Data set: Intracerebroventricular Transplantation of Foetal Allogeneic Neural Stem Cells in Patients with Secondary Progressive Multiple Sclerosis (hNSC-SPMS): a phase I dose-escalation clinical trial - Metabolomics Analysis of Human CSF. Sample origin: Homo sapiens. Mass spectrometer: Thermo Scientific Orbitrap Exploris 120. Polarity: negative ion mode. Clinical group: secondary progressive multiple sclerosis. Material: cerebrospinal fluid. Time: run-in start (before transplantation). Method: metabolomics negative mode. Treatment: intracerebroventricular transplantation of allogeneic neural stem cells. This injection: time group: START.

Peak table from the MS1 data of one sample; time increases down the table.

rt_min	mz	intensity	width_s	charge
1.96	323.169	2.0e5	2	-
1.96	155.071	1.7e5	2	-
1.96	171.831	1.0e5	3	-
1.96	360.065	6.7e4	3	-
1.96	163.840	6.6e4	2	-
1.96	237.098	1.0e6	10	-
1.96	222.121	7.0e5	12	-
1.96	138.020	6.3e5	2	-
1.96	297.120	4.6e5	10	-
1.96	393.172	4.1e5	1	-
1.96	283.104	3.3e5	10	-
1.96	150.989	3.3e5	1	-
1.96	226.987	3.0e5	1	-
1.96	521.137	2.5e5	21	-
1.96	295.086	1.9e5	5	-
1.96	421.223	1.8e5	1	-
1.96	302.059	1.8e5	2	-
1.96	395.151	1.3e5	1	-
1.96	396.146	1.3e5	1	-
1.96	212.129	1.0e5	1	-
1.96	273.075	9.7e4	7	-
1.96	371.125	8.9e4	1	-
1.96	325.166	7.7e4	2	-
1.96	208.106	6.6e4	13	-
1.97	299.026	1.1e6	1	-
1.97	279.164	1.1e6	1	1
1.97	379.156	4.9e5	1	-
1.97	369.127	2.9e5	1	-
1.97	226.065	2.8e5	1	-
1.97	167.837	2.7e5	2	-
1.97	329.233	1.7e5	2	-
1.97	411.094	1.3e5	1	-
1.97	238.098	1.2e5	11	-
1.97	93.001	8.7e4	8	-
1.97	187.839	8.4e4	6	-
1.97	351.161	7.6e4	1	-
1.97	189.838	7.0e4	8	-
1.98	305.216	8.8e5	1	-
1.98	223.118	5.1e5	11	-
1.98	180.957	4.5e5	4	-
1.98	149.945	2.7e5	10	-
1.98	253.075	2.1e5	1	-
1.98	103.957	1.7e5	11	-
1.98	445.296	1.1e5	1	-
1.98	208.109	1.0e5	12	-
1.98	316.727	8.9e4	5	-
1.98	277.181	8.8e4	1	-
1.98	307.155	7.6e4	1	-
1.98	161.100	8.8e5	6	-
1.98	337.184	1.4e5	2	-
1.98	165.056	7.0e4	4	-
1.98	162.100	6.8e4	3	-
1.99	212.835	3.9e5	5	-
1.99	214.833	3.8e5	6	-
1.99	236.879	1.9e5	4	-
1.99	310.733	1.7e5	5	-
1.99	383.044	1.6e5	1	-
1.99	443.066	1.5e5	1	-
1.99	227.165	1.5e5	2	-
1.99	216.830	1.4e5	6	-
1.99	332.174	1.2e5	2	-
1.99	331.213	8.4e4	1	-
1.99	156.067	6.4e4	2	-
1.99	257.176	3.7e5	2	1
1.99	407.187	3.3e5	1	-
1.99	227.794	3.0e5	8	-
1.99	383.143	2.9e5	1	-
1.99	425.110	1.6e5	1	-
1.99	238.877	1.6e5	3	-
1.99	237.044	1.4e5	1	-
1.99	239.023	1.2e5	1	-
1.99	385.140	1.1e5	1	-
1.99	261.985	7.0e4	22	-
1.99	183.012	6.7e4	2	-
2.00	149.061	1.4e6	2	1
2.00	397.227	1.2e6	1	-
2.00	225.796	1.2e6	8	-
2.00	123.902	8.2e5	11	-
2.00	150.002	6.1e5	2	-
2.00	199.134	5.9e5	2	1
2.00	421.227	5.4e5	1	-
2.00	147.947	5.2e5	11	-
2.00	136.863	4.5e5	5	-
2.00	312.731	2.8e5	5	-
2.00	465.102	8.3e4	1	-
2.00	361.165	7.7e4	2	-
2.00	441.253	6.0e5	1	-
2.00	323.190	4.1e5	1	-
2.00	314.729	2.2e5	5	-
2.00	171.832	1.3e5	4	-
2.00	223.125	1.2e5	11	-
2.00	269.176	1.2e5	3	-
2.00	269.212	1.1e5	6	-
2.00	371.084	8.0e4	11	-
2.00	167.071	7.1e4	2	-
2.01	318.036	8.5e5	1	-
2.01	355.011	7.5e5	1	-
2.01	275.114	5.4e5	2	1
2.01	319.034	5.2e5	1	-
2.01	178.077	5.2e5	1	-
2.01	261.098	5.0e5	1	-
2.01	378.057	4.0e5	1	-
2.01	364.041	3.3e5	1	-
2.01	380.033	3.3e5	1	-
2.01	354.013	3.1e5	1	-
2.01	365.039	2.5e5	1	-
2.01	321.120	2.4e5	2	-
2.01	415.234	1.6e5	1	-
2.01	431.032	1.0e5	3	-
2.01	228.991	9.5e4	13	-
2.01	146.035	8.6e4	6	-
2.01	172.958	8.2e4	1	-
2.01	302.005	3.4e5	1	-
2.01	403.197	2.8e5	2	-
2.01	303.003	2.8e5	1	-
2.01	313.042	2.3e5	1	-
2.01	125.899	1.9e5	11	-
2.01	389.182	1.3e5	2	-
2.01	241.108	1.2e5	2	-
2.01	573.330	8.6e4	1	-
2.01	261.080	8.5e4	5	-
2.01	158.910	6.7e4	5	-
2.01	179.986	1.0e6	1	-
2.01	708.349	6.5e5	1	3
2.01	112.986	6.0e5	2	-
2.01	329.288	3.4e5	8	-
2.01	169.087	3.1e5	1	-
2.01	181.983	2.7e5	1	-
2.01	409.236	2.2e5	1	-
2.01	211.134	1.1e5	3	-
2.01	285.207	1.0e5	6	-
2.01	114.936	9.1e4	5	-
2.01	111.045	7.8e4	2	-
2.02	343.213	1.3e6	1	1
2.02	286.202	1.0e6	1	-
2.02	445.296	3.9e5	1	-
2.02	318.229	3.7e5	1	-
2.02	226.181	3.3e5	1	-
2.02	272.187	2.4e5	1	-
2.02	291.160	1.9e5	2	-
2.02	397.158	1.9e5	1	-
2.02	421.203	1.8e5	2	-
2.02	358.993	1.3e5	3	-
2.02	303.181	6.6e4	2	-
2.02	307.195	6.1e5	2	1
2.02	300.026	5.7e5	3	-
2.02	180.957	5.1e5	2	-
2.02	237.044	4.3e5	1	-
2.02	152.035	3.9e5	2	-
2.02	335.117	3.5e5	1	-
2.02	251.114	6.4e4	9	-
2.03	337.206	1.1e6	1	-
2.03	316.074	4.5e5	1	-
2.03	335.135	3.5e5	2	-
2.03	285.171	3.4e5	1	-
2.03	226.025	3.3e5	1	-
2.03	302.059	3.1e5	1	-
2.03	259.119	2.9e5	1	-
2.03	277.130	2.9e5	1	-
2.03	167.020	2.6e5	1	-
2.03	291.031	1.7e5	1	-
2.03	435.252	1.5e5	1	-
2.03	655.159	1.2e5	7	1
2.03	455.268	1.1e5	2	-
2.03	269.034	1.1e5	1	-
2.03	449.043	6.6e4	2	-
2.03	270.207	8.9e5	1	-
2.03	277.145	7.5e5	1	-
2.03	357.123	3.0e5	8	-
2.03	391.056	1.7e5	3	-
2.03	420.152	1.1e5	5	-
2.03	241.217	1.1e5	8	-
2.03	165.056	9.3e4	2	-
2.03	445.138	8.8e4	9	-
2.03	242.038	8.6e4	2	-
2.03	368.265	7.5e4	6	-
2.03	497.129	6.5e4	5	-
2.04	427.032	3.2e5	2	1
2.04	175.076	2.0e5	2	-
2.04	433.012	1.4e5	3	-
2.04	122.951	9.0e4	7	-
2.04	183.103	8.5e4	9	-
2.04	314.082	8.4e4	4	-
2.04	806.592	7.1e4	5	-
2.04	417.211	6.2e5	1	1
2.04	429.180	3.8e5	8	-
2.04	120.032	2.6e5	22	-
2.04	471.262	1.2e5	3	-
2.04	378.294	9.5e4	6	-
2.04	128.035	7.6e4	4	-
2.05	163.076	1.1e6	1	1
2.05	180.957	5.6e5	4	-
2.05	182.955	2.7e5	10	-
2.05	311.117	2.5e5	8	-
2.05	390.295	2.3e5	7	-
2.05	155.002	1.8e5	10	-
2.05	265.093	1.2e5	1	-
2.05	191.071	1.2e5	3	-
2.05	201.906	1.0e5	8	-
2.05	454.051	9.4e4	3	-
2.05	275.114	1.1e6	2	1
2.05	215.165	8.6e5	1	-
2.05	112.986	6.6e5	1	-
2.05	227.165	3.6e5	1	-
2.05	283.049	2.6e5	2	-
2.05	271.888	2.1e5	9	-
2.05	239.023	1.8e5	1	-
2.05	284.268	1.8e5	9	-
2.05	239.165	8.1e4	3	-
2.05	205.072	7.0e4	1	-
2.05	357.014	6.0e5	3	1
2.05	167.837	4.4e5	4	-
2.05	469.283	2.9e5	4	-
2.05	171.832	2.2e5	2	-
2.05	136.967	2.0e5	5	-
2.05	418.325	1.7e5	7	-
2.05	411.001	1.3e5	1	-
2.05	744.140	1.2e5	7	-
2.05	792.576	1.2e5	6	-
2.05	917.478	1.1e5	3	2
2.05	383.045	1.1e5	1	-
2.05	241.003	1.1e5	1	-
2.05	857.675	1.1e5	5	-
2.05	503.163	9.6e4	5	-
2.05	105.955	9.2e4	9	-
2.05	276.113	8.4e4	2	-
2.05	497.167	8.0e4	4	-
2.05	384.179	7.7e4	2	-
2.05	805.615	6.7e4	7	-
2.06	305.031	9.5e5	1	-
2.06	352.033	9.5e5	1	1
2.06	247.843	6.5e5	5	-
2.06	291.016	6.3e5	1	-
2.06	306.197	3.7e5	6	-
2.06	820.607	2.3e5	6	-
2.06	843.660	2.0e5	6	1
2.06	355.028	2.0e5	2	-
2.06	391.289	1.8e5	6	-
2.06	429.051	1.8e5	2	-
2.06	397.061	1.5e5	1	-
2.06	306.031	1.2e5	1	-
2.06	138.965	1.1e5	8	-
2.06	371.066	1.1e5	2	-
2.06	292.015	1.1e5	1	-
2.06	872.694	1.0e5	6	-
2.06	479.118	9.6e4	6	-
2.06	447.168	8.9e4	2	-
2.06	319.052	8.6e4	1	-
2.06	412.956	8.1e4	1	-
2.06	173.829	7.1e4	4	-
2.06	117.056	6.8e4	7	-
2.06	444.198	6.6e4	7	-
2.06	401.302	1.1e6	1	1
2.06	631.123	7.4e5	1	1
2.06	378.053	5.5e5	2	-
2.06	289.073	3.9e5	1	-
2.06	379.050	2.9e5	2	-
2.06	831.595	2.6e5	7	1
2.06	269.889	2.4e5	9	-
2.06	158.911	1.9e5	2	-
2.06	870.679	1.4e5	7	-
2.06	855.659	1.1e5	3	-
2.06	359.262	1.1e5	6	-
2.06	347.208	9.3e4	4	-
2.06	211.096	8.2e4	2	-
2.06	287.186	8.2e4	4	-
2.06	187.098	7.7e4	4	-
2.06	100.905	7.3e4	4	-
2.07	237.150	1.1e6	2	1
2.07	229.181	6.4e5	1	1
2.07	245.845	5.4e5	5	-
2.07	177.056	2.9e5	2	-
2.07	473.403	2.4e5	3	1
2.07	387.286	2.0e5	1	-
2.07	253.217	1.8e5	8	-
2.07	395.247	1.5e5	1	-
2.07	98.907	1.4e5	5	-
2.07	419.283	1.4e5	4	-
2.07	731.140	7.5e4	3	-
2.07	336.776	6.5e4	3	-
2.07	305.067	7.2e5	1	-
2.07	237.044	5.6e5	1	-
2.07	189.092	4.3e5	2	-
2.07	821.610	1.6e5	4	-
2.07	224.804	1.6e5	5	-
2.07	381.195	1.5e5	3	-
2.07	305.176	1.4e5	2	-
2.07	241.181	1.2e5	3	-
2.07	138.860	1.1e5	8	-
2.07	339.181	1.1e5	2	-
2.07	501.111	9.6e4	6	-
2.07	403.270	7.4e4	7	-
2.07	449.312	7.3e4	2	-
2.08	255.055	1.4e6	1	-
2.08	117.929	6.3e5	14	-
2.08	271.192	5.3e5	1	-
2.08	215.051	3.0e5	1	-
2.08	293.176	2.4e5	2	-
2.08	256.054	1.7e5	2	-
2.08	118.927	1.6e5	17	-
2.08	451.292	1.3e5	2	-
2.08	283.192	1.2e5	3	-
2.08	533.352	1.0e5	5	-
2.08	431.228	1.0e5	2	-
2.08	821.567	8.8e4	6	-
2.08	761.581	7.6e4	6	-
2.08	403.252	6.8e4	2	-
2.08	213.150	9.4e5	1	1
2.08	301.006	7.5e5	1	-
2.08	352.207	5.0e5	6	1
2.08	846.621	4.0e5	6	1
2.08	169.834	3.9e5	6	-
2.08	392.309	3.6e5	5	-
2.08	869.675	2.6e5	5	-
2.08	367.161	2.3e5	8	-
2.08	871.691	2.3e5	5	-
2.08	362.062	2.2e5	1	-
2.08	249.841	2.0e5	8	-
2.08	302.005	1.8e5	1	-
2.08	509.362	1.7e5	2	-
2.08	155.108	1.5e5	4	-
2.08	405.304	1.5e5	5	-
2.08	729.142	1.4e5	3	1
2.08	804.612	1.4e5	6	-
2.08	870.623	1.4e5	7	1
2.08	405.268	1.1e5	5	-
2.08	451.022	1.1e5	1	-
2.08	219.103	9.5e4	5	-
2.08	380.050	9.4e4	2	-
2.08	135.895	8.2e4	3	-
2.08	191.108	6.9e4	3	-
2.09	306.201	6.4e5	6	-
2.09	367.215	5.4e5	6	1
2.09	417.322	4.5e5	14	-
2.09	375.079	4.2e5	1	-
2.09	383.175	3.9e5	7	1
2.09	421.148	3.2e5	6	-
2.09	366.168	2.9e5	1	-
2.09	357.228	2.7e5	2	-
2.09	301.023	1.9e5	1	-
2.09	743.139	1.9e5	5	-
2.09	669.120	1.9e5	3	-
2.09	363.060	1.9e5	1	-
2.09	803.197	1.8e5	5	1
2.09	324.218	1.8e5	1	-
2.09	171.832	1.7e5	1	-
2.09	65.015	1.7e5	3	-
2.09	357.247	1.5e5	2	-
2.09	403.325	1.5e5	4	-
2.09	282.995	1.4e5	2	-
2.09	211.127	1.2e5	5	-
2.09	174.887	1.0e5	6	-
2.09	405.286	1.0e5	2	-
2.09	669.175	1.0e5	7	-
2.09	404.292	9.6e4	5	-
2.09	307.200	9.6e4	6	-
2.09	818.591	8.9e4	6	-
2.09	269.176	8.7e4	1	-
2.09	435.260	8.6e4	2	-
2.09	435.278	8.5e4	4	-
2.09	251.165	8.3e4	2	-
2.09	509.261	7.4e4	5	-
2.09	926.610	7.1e4	1	-
2.09	135.044	7.0e4	3	-
2.09	421.263	6.7e4	1	-
2.09	365.265	1.0e6	6	-
2.09	157.123	5.5e5	1	-
2.09	377.290	4.1e5	5	-
2.09	411.170	4.0e5	6	1
2.09	367.262	3.8e5	6	-
2.09	156.912	3.5e5	5	-
2.09	377.299	2.8e5	3	-
2.09	179.071	2.6e5	1	-
2.09	343.171	2.3e5	5	-
2.09	449.294	2.3e5	4	-
2.09	205.087	2.1e5	1	-
2.09	177.092	2.1e5	3	-
2.09	820.563	1.7e5	5	-
2.09	670.121	1.7e5	2	-
2.09	673.097	1.4e5	2	-
2.09	392.317	1.3e5	2	-
2.09	420.153	1.3e5	2	-
2.09	715.126	1.2e5	4	-
2.09	469.292	1.1e5	5	-
2.09	893.156	1.0e5	3	1
2.09	585.328	1.0e5	2	-
2.09	185.155	1.0e5	5	-
2.09	287.223	8.7e4	4	-
2.09	226.801	7.6e4	7	-
2.09	100.905	7.1e4	1	-
2.10	377.058	8.8e5	1	-
2.10	367.029	4.5e5	1	-
2.10	534.409	3.5e5	3	-
2.10	454.275	2.3e5	3	-
2.10	917.479	2.2e5	1	-
2.10	520.394	2.0e5	2	-
2.10	467.232	1.7e5	4	-
2.10	112.922	1.7e5	2	-
2.10	216.854	1.4e5	4	-
2.10	201.957	1.2e5	3	-
